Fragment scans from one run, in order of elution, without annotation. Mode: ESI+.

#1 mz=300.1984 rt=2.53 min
95.049 11
95.084 14
99.043 29
101.025 18
102.092 50
111.084 12
114.097 13
123.118 23
128.103 13
135.079 14
143.123 19
145.057 13
159.065 27
161.051 20
162.079 15
181.085 16
182.105 12
183.122 12
183.144 16
193.139 26
202.107 55
204.107 14
206.113 11
209.152 10
211.121 13
216.033 11
216.122 58
217.105 17
236.160 11
244.131 13
259.039 15
267.117 11
281.112 11
285.119 14
291.147 12
300.199 100

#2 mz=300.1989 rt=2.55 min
84.084 21
99.046 20
102.092 56
115.039 23
121.034 22
123.119 42
135.121 19
137.061 20
139.071 18
145.063 28
147.079 17
149.056 26
149.100 18
159.064 25
181.107 18
184.165 17
185.082 18
187.080 19
187.111 22
191.095 20
193.138 44
194.084 21
202.111 55
203.108 18
215.037 24
216.125 49
217.123 18
239.045 19
263.110 20
263.131 18
264.118 19
279.103 22
283.159 17
284.136 18
293.142 18
300.198 100

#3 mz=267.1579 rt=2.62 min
91.055 6
99.045 6
121.099 9
123.082 7
123.115 7
124.120 6
130.124 12
141.041 7
151.112 6
153.082 10
154.069 6
161.109 8
171.118 10
174.100 8
174.148 8
175.092 6
179.105 8
183.117 7
185.124 11
187.113 7
189.066 9
191.110 9
213.114 19
222.154 7
224.211 8
231.088 7
231.121 33
232.128 8
249.145 29
249.170 10
250.150 11
251.097 7
251.141 7
256.244 6
263.089 10
267.155 100

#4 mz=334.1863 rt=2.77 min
95.049 15
99.045 26
106.036 14
112.076 16
113.063 51
119.037 20
147.117 15
149.059 27
159.081 23
175.148 14
177.091 16
178.043 20
181.051 15
182.097 16
183.098 27
187.122 18
191.051 17
211.066 15
211.092 18
217.077 18
231.019 14
239.918 16
245.053 18
245.109 17
259.173 18
263.149 16
279.129 18
283.183 18
288.174 20
290.101 18
305.096 17
314.108 27
317.087 14
319.161 16
332.156 15
334.185 100

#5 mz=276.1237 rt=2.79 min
94.075 6
111.025 10
111.081 100
112.084 14
112.144 8
124.007 7
129.068 6
130.054 7
141.996 8
142.023 9
166.055 8
169.060 17
169.079 8
170.044 7
184.108 7
185.068 6
186.028 7
202.112 17
203.030 10
203.119 7
218.064 6
220.080 6
221.043 10
223.089 7
234.062 6
240.134 6
241.073 6
241.138 7
243.154 6
253.102 6
257.154 8
258.069 7
269.092 13
269.118 12
270.094 7
270.139 7

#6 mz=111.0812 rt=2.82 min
82.950 3
111.081 100

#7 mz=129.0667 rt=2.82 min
84.336 3
129.067 100

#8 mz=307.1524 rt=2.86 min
95.080 11
97.065 8
117.092 14
151.079 9
153.085 8
165.097 8
169.121 12
170.081 6
171.092 14
181.048 15
193.138 15
194.083 7
205.097 8
219.039 6
219.148 6
221.981 5
229.162 10
242.150 11
249.101 13
253.106 6
253.175 6
260.034 7
265.069 18
271.142 9
277.067 10
277.114 9
279.169 10
287.158 10
289.156 9
290.149 9
291.158 8
303.925 4
305.128 9
305.173 12
307.152 100

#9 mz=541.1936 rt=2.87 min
109.030 7
115.078 8
129.100 7
137.061 9
173.083 9
181.050 100
182.057 13
184.078 7
189.086 8
203.071 8
211.098 8
217.112 8
222.123 7
223.101 7
231.065 8
237.104 7
240.082 11
277.053 8
281.103 7
283.080 8
293.030 9
299.150 8
301.144 8
307.122 9
314.130 7
330.264 8
331.150 10
344.105 13
381.077 8
382.077 7
407.259 8
438.176 11
497.462 10
506.161 8
515.148 9
539.212 7

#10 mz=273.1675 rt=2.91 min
95.028 6
97.018 7
111.081 9
134.998 11
135.082 7
142.062 11
170.996 3
193.130 6
209.149 7
233.106 8
239.136 12
245.022 7
249.060 10
252.098 10
255.121 10
255.200 7
257.145 7
263.070 4
263.135 10
273.167 100

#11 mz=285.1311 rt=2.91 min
91.027 13
99.045 19
100.048 15
101.061 17
123.122 12
124.087 15
135.079 11
141.089 15
149.095 12
153.095 14
157.000 17
161.005 14
167.030 16
167.104 14
168.996 13
171.001 16
173.035 17
175.153 11
189.069 12
189.107 12
193.083 16
202.104 12
203.179 12
205.122 14
211.082 12
213.049 16
216.048 15
219.014 15
223.136 15
251.122 11
261.126 13
265.145 19
267.127 13
268.137 15
276.129 14
285.130 100

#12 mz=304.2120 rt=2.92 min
85.025 28
116.021 40
125.056 23
129.054 22
142.081 28
146.052 20
151.113 22
157.100 19
162.022 100
166.019 19
181.048 21
188.106 25
192.115 19
200.979 21
203.065 25
209.077 21
210.985 19
217.094 21
225.146 21
227.128 23
231.134 29
245.053 31
247.046 23
251.163 21
253.143 25
269.139 19
271.155 20
277.096 21
285.138 35
286.136 31
287.151 28
290.104 20
290.146 46
290.182 21
302.191 26
304.211 38

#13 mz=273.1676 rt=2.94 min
85.029 40
85.052 28
88.085 20
93.064 22
101.065 20
102.052 19
107.055 25
111.080 68
129.095 41
131.050 22
133.050 25
135.082 16
162.119 21
193.099 16
213.114 84
214.114 29
221.115 18
231.180 17
238.159 21
239.135 22
240.121 20
249.028 21
256.152 15
256.187 18
257.138 29
270.188 16
273.168 100

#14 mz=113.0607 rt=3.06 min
113.060 100
113.095 53

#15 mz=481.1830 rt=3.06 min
137.061 100
151.047 18
159.121 20
161.056 23
175.106 20
185.103 21
194.083 19
205.091 22
208.056 19
212.080 22
221.062 20
225.095 32
227.080 18
242.088 25
251.123 31
255.146 22
259.093 18
267.150 18
281.093 18
285.113 43
286.115 22
297.110 49
298.113 18
307.149 26
310.094 21
317.062 23
317.158 18
326.673 20
401.867 20
406.961 24
421.164 26
430.336 22
433.166 26
440.341 22
478.228 18
479.224 46

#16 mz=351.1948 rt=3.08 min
81.072 31
86.099 29
95.089 36
97.032 37
107.084 43
130.049 36
135.119 32
144.019 31
155.145 42
162.020 58
163.026 83
169.002 36
169.113 34
174.151 34
177.017 31
179.049 100
205.062 37
205.128 34
207.138 38
220.041 37
235.133 30
236.102 32
245.184 33
248.105 29
252.035 40
264.895 41
271.057 30
276.123 29
293.186 32
314.203 34
316.127 34
316.163 51
333.177 40
334.174 98
335.167 44
349.166 54

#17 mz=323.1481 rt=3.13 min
85.102 86
99.045 86
109.069 97
111.117 53
113.070 97
113.110 100
116.066 67
133.103 83
139.036 67
147.064 94
151.071 64
160.132 61
161.094 75
165.084 67
167.088 67
178.099 75
183.117 61
185.084 75
189.919 61
190.119 69
201.007 94
203.162 83
215.141 75
216.060 56
231.125 61
233.115 64
240.998 89
243.118 53
245.028 64
265.145 64
266.144 53
287.156 72
305.135 58
307.259 69
309.172 61
321.149 100

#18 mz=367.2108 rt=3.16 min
117.058 26
123.045 17
123.080 17
125.059 25
153.092 16
167.053 15
175.109 16
183.108 16
184.102 19
187.111 15
193.144 21
199.137 17
201.117 16
209.129 20
210.135 17
221.124 14
235.096 18
237.143 15
243.168 14
245.150 21
267.049 22
271.998 17
283.092 17
283.149 22
305.172 31
307.183 25
308.196 24
309.163 26
310.187 17
330.141 32
333.201 33
334.199 15
349.214 18
351.215 19
365.199 22
367.208 100

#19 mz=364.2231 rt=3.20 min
99.045 36
115.039 35
115.080 32
123.107 40
126.101 36
142.127 28
143.102 45
149.056 31
159.066 36
161.097 29
173.083 31
181.080 33
184.132 33
191.144 33
216.124 52
227.137 33
228.128 36
230.137 69
234.163 29
243.143 31
249.148 31
254.142 33
257.164 80
265.142 29
266.119 32
273.241 30
291.192 66
293.043 33
306.855 37
330.202 28
345.158 29
347.125 29
347.187 40
348.182 32
362.140 39
364.221 100

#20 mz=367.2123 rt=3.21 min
97.065 22
109.028 19
111.077 21
113.061 52
117.092 19
123.113 19
137.131 21
145.103 16
146.975 16
149.098 24
159.041 20
165.025 26
166.135 16
206.085 18
209.119 16
216.039 16
219.103 20
219.135 20
221.115 15
223.133 15
225.152 18
230.139 18
249.148 21
273.021 17
283.150 18
284.085 17
299.239 17
309.158 20
315.193 19
323.144 16
330.945 16
340.266 22
349.158 17
349.197 29
365.196 39
367.210 100

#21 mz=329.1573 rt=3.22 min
97.067 7
111.077 10
119.085 10
121.108 10
149.090 6
153.082 10
159.081 9
163.110 7
165.084 7
167.068 13
167.096 8
173.138 7
177.085 10
185.090 7
193.094 8
195.075 6
195.122 8
197.133 7
199.109 6
211.069 8
217.106 8
219.138 6
234.074 7
237.150 7
253.118 7
261.184 7
269.191 7
271.155 7
275.190 7
277.188 8
279.156 9
288.147 9
289.105 9
295.190 7
312.182 7
329.156 100

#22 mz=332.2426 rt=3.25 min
85.032 12
91.054 12
101.023 8
107.078 13
109.061 8
111.084 11
125.099 14
135.118 34
135.154 8
149.062 23
151.076 21
153.129 34
155.072 10
161.097 11
165.048 8
167.073 9
171.121 14
175.109 12
181.053 15
187.111 8
195.097 10
201.047 10
207.098 9
221.124 13
224.003 8
255.157 13
277.130 8
281.142 8
289.064 8
297.172 9
300.152 8
313.015 12
313.197 10
315.175 8
317.154 8
332.243 100

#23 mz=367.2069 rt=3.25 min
99.044 9
115.086 10
119.050 8
125.101 8
137.059 9
152.108 8
153.100 7
163.100 8
166.130 9
174.109 10
177.030 7
183.100 8
183.123 8
184.074 8
233.116 8
237.113 8
255.137 11
257.186 8
264.131 8
268.045 9
271.155 9
290.166 7
291.169 10
302.205 8
307.166 8
319.240 9
327.671 11
329.284 15
330.927 11
331.189 9
349.201 19
351.200 9
357.185 11
365.130 7
365.198 25
367.209 100

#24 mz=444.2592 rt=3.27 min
81.069 3
99.046 3
101.023 4
102.081 3
107.078 3
111.090 3
112.110 3
123.119 3
159.069 4
173.077 3
176.091 3
181.048 3
216.124 30
217.065 3
217.125 4
223.098 3
230.139 18
230.187 3
233.080 100
233.139 3
234.085 9
235.048 3
235.087 3
256.159 3
257.049 3
311.207 3
344.127 3
371.082 3
374.393 3
398.295 3
424.277 3
436.177 3
442.170 3
442.240 4
442.275 3
444.260 61

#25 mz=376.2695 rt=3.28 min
86.099 8
87.025 8
107.086 7
143.107 8
145.053 9
155.142 8
156.079 8
163.843 7
167.068 9
171.152 7
179.137 9
181.099 9
184.081 11
190.065 8
202.110 8
211.185 8
220.175 12
237.092 10
247.078 8
247.118 8
254.069 8
260.059 10
269.149 8
279.153 8
281.136 8
293.251 12
294.996 9
304.130 10
305.918 8
307.166 8
323.929 13
331.097 8
332.189 8
357.229 9
359.157 8
376.270 100

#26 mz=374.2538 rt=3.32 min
85.030 5
99.082 4
110.074 4
127.112 3
135.117 7
145.052 5
149.137 4
150.142 5
155.107 3
156.076 5
157.085 3
162.117 2
167.138 3
169.043 3
171.105 2
171.137 22
177.126 4
195.135 3
199.168 4
213.119 3
213.157 2
219.174 4
238.079 2
285.136 4
287.140 4
287.152 3
297.166 10
313.103 3
334.278 3
355.137 3
355.929 3
357.132 2
360.184 4
371.166 2
372.163 4
374.253 100

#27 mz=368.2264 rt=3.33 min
95.047 31
101.059 33
103.958 44
113.062 100
115.054 29
127.125 31
167.054 44
167.109 33
183.103 37
184.072 77
191.090 45
191.109 52
192.087 41
193.086 36
208.110 45
211.135 34
213.119 30
215.103 28
224.029 37
232.095 30
249.147 29
251.125 69
252.127 28
264.121 29
295.108 30
295.170 30
309.161 44
325.946 46
333.205 38
339.080 33
345.083 39
349.198 44
350.192 36
351.201 47
358.236 48
366.203 38

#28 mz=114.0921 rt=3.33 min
97.065 10
114.091 100

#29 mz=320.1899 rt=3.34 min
78.019 23
95.088 18
97.067 29
99.081 20
101.063 20
108.084 24
117.073 23
121.097 22
122.026 19
143.071 26
143.111 20
144.013 19
159.096 19
162.010 19
163.115 19
167.001 20
181.155 17
199.173 40
200.175 22
213.105 27
231.095 16
233.116 22
249.094 27
259.080 15
270.146 39
275.157 15
284.165 20
286.200 18
301.091 22
301.129 42
302.183 15
304.164 16
312.219 31
318.166 16
318.223 20
320.191 100

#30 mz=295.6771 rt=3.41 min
84.997 39
85.023 62
99.077 48
111.046 44
117.094 55
120.093 45
121.069 39
135.130 45
144.014 73
144.101 58
146.136 47
147.081 48
149.147 55
151.118 47
153.053 39
162.025 100
164.011 42
175.111 52
191.142 45
193.052 41
199.100 45
203.099 55
207.143 55
207.175 59
207.209 62
209.152 48
210.121 52
215.150 56
241.091 41
244.158 53
250.135 45
251.201 67
259.138 47
277.146 81
279.141 50
295.677 39

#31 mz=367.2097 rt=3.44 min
99.051 21
105.072 12
112.041 12
113.061 28
115.110 18
137.098 13
139.071 12
145.103 12
153.097 13
162.028 14
168.076 12
170.112 12
181.086 12
183.074 14
184.064 25
185.071 13
185.098 12
193.080 12
195.043 12
212.010 12
233.104 12
243.102 16
251.126 12
251.183 16
252.176 13
280.152 16
310.178 12
331.155 12
347.151 12
349.199 14
350.204 17
351.208 13
365.158 21
365.195 38
365.245 12
367.208 100

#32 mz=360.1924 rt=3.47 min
85.047 78
93.073 100
107.082 73
138.063 86
139.076 78
141.095 86
143.109 70
155.068 92
167.073 97
172.112 73
173.095 70
181.037 81
181.120 97
187.100 100
191.057 81
191.101 81
192.088 73
205.077 89
207.098 73
207.135 78
209.080 81
209.118 73
211.077 100
230.124 78
237.110 78
239.083 81
242.076 78
249.160 70
289.163 76
295.937 84
330.938 100
342.116 86
342.189 97
343.178 81
345.173 84
351.185 81

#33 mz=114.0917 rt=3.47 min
96.083 24
114.092 100

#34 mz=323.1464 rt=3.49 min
115.081 17
125.094 17
133.067 22
142.075 19
159.093 15
161.093 17
162.061 19
163.054 19
173.120 30
181.086 25
183.101 21
195.105 23
201.118 16
202.116 17
207.101 22
207.141 23
209.080 21
209.115 23
214.129 19
223.133 48
224.140 19
225.143 26
231.126 16
256.032 17
258.066 24
259.113 19
259.151 21
265.210 15
266.145 24
267.192 16
277.097 22
299.070 20
304.175 23
305.173 16
307.161 25
323.146 100

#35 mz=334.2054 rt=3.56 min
91.056 16
93.071 19
94.069 15
95.063 22
95.084 19
97.065 30
99.035 16
101.061 15
109.117 16
113.059 21
149.056 16
162.023 22
166.086 24
181.075 16
185.188 18
195.169 18
212.078 18
213.185 45
214.199 17
220.133 22
232.053 19
241.098 18
241.163 15
247.134 18
275.108 18
298.262 19
315.159 19
316.124 14
316.166 14
317.155 23
317.183 39
319.183 21
320.184 18
326.188 17
332.222 14
334.201 100

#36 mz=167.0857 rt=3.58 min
97.105 33
141.046 20
149.035 13
149.066 11
149.134 20
151.059 11
152.062 18
165.072 21
167.085 100

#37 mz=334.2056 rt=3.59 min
95.098 52
99.043 44
105.031 41
113.061 39
114.065 67
122.031 100
124.114 63
137.057 52
148.054 43
149.059 56
150.065 50
154.085 44
167.071 41
174.135 46
177.083 44
182.076 57
183.105 65
189.111 37
190.120 78
193.078 67
208.005 43
210.092 56
214.176 41
229.075 46
253.997 41
273.170 48
287.142 46
289.156 44
298.090 46
301.099 61
307.100 61
314.194 48
317.176 56
331.141 72
332.200 46
334.202 39

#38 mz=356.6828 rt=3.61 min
86.002 17
101.053 18
104.106 67
113.067 17
115.079 18
116.019 15
130.049 16
135.084 22
146.103 15
149.095 15
153.092 17
159.121 22
162.024 17
179.049 21
183.168 18
184.075 100
219.023 16
221.112 15
229.077 18
239.129 27
239.169 20
256.226 21
278.108 20
279.169 17
279.205 15
300.131 19
301.126 18
301.180 16
303.189 26
321.142 17
323.190 32
329.280 23
336.149 21
345.087 18
355.133 76
356.686 19

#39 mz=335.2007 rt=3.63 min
86.991 7
97.099 8
109.063 11
113.061 7
115.073 9
116.019 37
117.010 8
137.062 11
139.080 9
144.011 18
145.011 15
145.088 7
146.003 9
146.025 9
151.142 7
162.022 100
163.074 8
164.024 8
165.993 9
171.097 7
179.045 14
189.123 8
209.177 8
215.149 8
234.992 12
237.039 10
252.133 9
259.054 8
301.163 7
304.143 11
317.114 7
318.129 8
318.171 79
318.997 7
319.182 11
333.248 8

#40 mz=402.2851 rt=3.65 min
85.013 3
85.027 5
93.062 3
106.077 2
121.101 4
144.099 3
145.047 2
145.105 3
163.150 7
167.045 3
167.071 4
180.023 2
187.149 4
195.191 3
207.175 3
217.084 3
223.172 3
232.135 3
235.105 3
239.159 2
246.064 3
277.086 4
293.104 3
296.095 2
307.008 3
330.111 6
332.126 3
335.934 3
343.244 3
367.209 3
371.143 4
383.046 3
383.149 15
384.151 5
400.205 3
402.285 100

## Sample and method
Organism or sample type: Homo sapiens
MS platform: maXis
Sample: time: Week 10; method: reverse phase C18, positive ESI, Maxis Impact II; clinical group: healthy; material: skin swab, armpit
Data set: Lululemon clothes study
Tags: clothes, beauty
